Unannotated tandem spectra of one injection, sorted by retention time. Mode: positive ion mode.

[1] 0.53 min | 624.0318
393.970 3.3%
475.993 3.1%
477.989 4.9%
540.004 11.6%
558.016 4.2%
622.029 100.0%

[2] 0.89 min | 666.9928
313.213 3.5%
430.887 3.2%
477.985 13.5%
540.004 7.1%
602.012 7.3%
622.028 100.0%
623.026 17.2%

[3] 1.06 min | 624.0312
477.987 5.1%
540.005 11.8%
558.014 3.8%
622.029 100.0%

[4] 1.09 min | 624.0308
477.987 4.0%
540.004 10.9%
558.013 3.8%
622.029 100.0%

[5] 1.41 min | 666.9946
101.069 6.9%
125.072 5.6%
263.129 6.2%
333.948 6.2%
371.157 5.8%
512.695 6.3%
540.005 11.1%
586.201 5.8%
590.801 6.5%
610.849 6.2%
622.028 100.0%
623.028 11.3%
631.018 5.9%
642.852 6.2%

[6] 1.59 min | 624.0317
393.969 3.9%
475.992 3.0%
477.988 4.2%
540.004 11.9%
558.014 4.2%
622.028 100.0%

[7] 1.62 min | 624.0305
477.988 4.1%
540.005 11.3%
558.014 3.6%
622.029 100.0%

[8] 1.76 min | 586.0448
201.079 12.5%
230.921 15.7%
233.010 11.5%
260.084 13.1%
304.837 12.7%
349.112 11.9%
393.966 16.7%
443.237 14.0%
455.983 13.1%
496.731 12.5%
497.764 13.0%
501.821 11.7%
558.009 100.0%
586.049 17.2%

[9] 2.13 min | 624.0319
393.970 3.2%
475.992 3.0%
477.987 5.0%
540.004 12.5%
558.015 4.1%
622.028 100.0%

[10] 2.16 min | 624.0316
477.987 4.4%
540.005 10.7%
558.014 3.9%
622.029 100.0%

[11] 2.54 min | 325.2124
95.086 10.2%
109.102 7.9%
137.057 9.9%
147.108 13.8%
149.128 8.0%
164.135 8.1%
174.860 8.3%
211.054 8.0%
221.151 8.3%
237.105 8.9%
249.095 10.1%
261.898 8.1%
323.194 18.3%
325.212 100.0%

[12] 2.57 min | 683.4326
119.088 11.5%
146.100 12.3%
233.078 9.7%
248.844 14.0%
301.139 16.7%
323.201 12.8%
327.201 9.7%
345.235 15.1%
357.199 16.2%
359.189 10.1%
378.890 9.8%
413.263 10.1%
471.097 11.2%
683.430 100.0%

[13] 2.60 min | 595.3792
196.049 9.6%
205.084 18.5%
293.206 22.4%
301.139 14.9%
313.208 9.7%
314.221 8.1%
319.216 8.4%
323.218 18.3%
323.242 12.6%
324.251 10.7%
327.232 57.2%
355.079 7.6%
592.532 8.1%
595.379 100.0%

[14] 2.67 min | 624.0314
327.228 3.1%
393.969 3.5%
477.988 4.5%
540.004 11.2%
558.014 3.9%
622.029 100.0%

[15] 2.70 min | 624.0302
477.987 5.1%
540.004 11.8%
558.014 3.8%
622.028 100.0%

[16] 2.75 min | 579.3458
107.086 9.8%
109.101 19.0%
219.167 8.6%
253.121 8.2%
297.226 7.8%
301.143 16.1%
321.236 8.0%
324.274 8.2%
325.209 10.6%
327.232 17.0%
453.308 9.2%
503.167 9.1%
576.419 17.8%
579.345 100.0%

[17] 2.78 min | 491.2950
161.045 6.8%
169.086 7.6%
173.080 8.2%
182.047 8.8%
202.876 6.8%
211.144 13.5%
213.109 7.1%
227.082 7.0%
228.084 7.3%
283.138 11.0%
305.247 7.5%
373.985 7.6%
488.360 11.1%
491.293 100.0%

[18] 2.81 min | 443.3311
132.104 10.5%
149.133 8.9%
163.074 13.3%
166.101 9.4%
199.068 13.1%
251.126 9.9%
271.185 10.2%
273.114 8.9%
328.230 8.6%
341.150 8.6%
398.225 9.2%
426.323 11.7%
441.740 9.1%
443.335 100.0%

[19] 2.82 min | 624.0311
477.986 4.5%
540.004 10.5%
558.013 3.6%
622.029 100.0%

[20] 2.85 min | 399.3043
100.113 5.6%
107.085 9.8%
115.115 6.6%
147.082 5.7%
171.957 8.5%
251.135 6.4%
284.216 5.8%
285.220 10.7%
286.226 11.2%
299.169 5.8%
303.686 5.6%
323.326 5.8%
339.331 6.2%
399.307 100.0%

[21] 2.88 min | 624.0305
477.987 4.6%
540.003 10.6%
558.014 3.7%
622.028 100.0%

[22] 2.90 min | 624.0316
393.969 3.4%
477.987 4.0%
540.004 10.9%
558.014 3.6%
622.029 100.0%

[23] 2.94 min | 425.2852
141.136 8.2%
141.954 7.7%
153.121 7.6%
156.005 8.9%
173.059 6.8%
202.893 7.0%
203.018 8.3%
253.253 7.7%
258.059 9.2%
271.166 9.3%
282.105 7.2%
350.104 7.5%
381.246 7.3%
425.286 100.0%

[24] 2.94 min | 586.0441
133.080 12.0%
145.992 11.8%
177.105 11.2%
286.227 11.0%
301.146 11.7%
302.142 16.3%
309.211 18.7%
331.020 11.2%
455.980 17.3%
475.995 20.9%
477.999 13.4%
558.013 100.0%
559.016 25.6%
586.045 15.1%

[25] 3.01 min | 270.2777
105.066 22.7%
107.088 18.4%
121.100 29.7%
123.080 24.2%
135.081 23.9%
145.102 32.2%
147.081 20.5%
159.117 22.0%
171.117 17.6%
188.119 38.1%
189.166 22.5%
201.162 31.1%
258.198 90.1%
270.276 100.0%

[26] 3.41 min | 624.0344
393.969 3.7%
413.976 3.5%
455.985 3.1%
475.993 3.6%
477.989 5.9%
540.005 14.6%
558.013 5.0%
622.029 100.0%

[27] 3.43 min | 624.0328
393.970 3.5%
475.993 4.2%
477.989 5.5%
540.005 13.0%
558.015 4.5%
622.029 100.0%

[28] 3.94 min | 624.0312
393.968 3.8%
475.992 3.4%
477.988 5.2%
540.005 11.9%
558.015 4.5%
622.028 100.0%

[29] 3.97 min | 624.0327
393.969 3.5%
455.987 3.1%
477.988 4.9%
540.005 10.9%
558.015 4.2%
622.029 100.0%

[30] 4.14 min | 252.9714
58.907 9.9%
97.958 16.0%
110.074 8.9%
115.962 86.5%
116.967 11.3%
117.960 100.0%
119.954 19.5%
126.965 11.8%
127.970 8.4%
148.910 8.7%
152.946 7.9%
167.081 8.4%
243.874 8.0%
247.961 7.8%

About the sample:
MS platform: maXis
Study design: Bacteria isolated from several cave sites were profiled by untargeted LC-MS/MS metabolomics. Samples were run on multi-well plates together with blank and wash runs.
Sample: run type: blank
Study: Cave Bacteria Metabolic Profiling
Tags: Cave Bacteria
